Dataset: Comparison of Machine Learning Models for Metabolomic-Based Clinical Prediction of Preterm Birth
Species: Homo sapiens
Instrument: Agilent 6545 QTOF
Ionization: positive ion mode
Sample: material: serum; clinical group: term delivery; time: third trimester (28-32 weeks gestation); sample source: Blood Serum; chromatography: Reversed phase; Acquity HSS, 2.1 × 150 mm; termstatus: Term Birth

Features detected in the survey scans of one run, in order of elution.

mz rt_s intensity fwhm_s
282.101 416 7.6e2 3
443.195 416 7.1e2 2
302.044 416 6.3e2 4
355.172 416 5.7e2 5
185.117 416 4.3e3 4
203.128 416 1.2e3 4
157.122 416 1.1e3 4
153.091 416 7.1e2 4
287.080 416 5.5e2 3
226.180 416 2.7e3 3
142.056 416 7.9e2 4
244.190 417 2.1e3 4
223.094 417 1.1e3 4
291.156 417 1.4e3 6
219.138 418 7.0e2 4
423.198 418 1.1e3 3
252.159 418 5.4e2 6
355.208 418 7.6e2 4
433.240 418 6.0e2 9
279.039 419 2.0e3 4
158.154 419 1.4e3 4
339.140 419 5.4e2 16
193.120 419 1.0e3 5
323.146 419 8.6e2 11
256.130 419 7.1e2 4
279.120 419 1.2e3 4
263.130 419 6.7e2 3
313.161 420 9.8e2 4
247.130 420 7.2e2 13
328.247 420 8.2e2 4
316.247 420 2.5e3 3
259.130 421 9.8e2 5
265.104 421 9.0e2 4
169.086 421 2.5e3 12
209.151 421 1.3e3 5
139.112 421 6.3e2 14
207.099 421 6.0e2 5
151.148 421 5.4e2 6
110.554 422 5.4e2 4
121.101 422 8.1e2 11
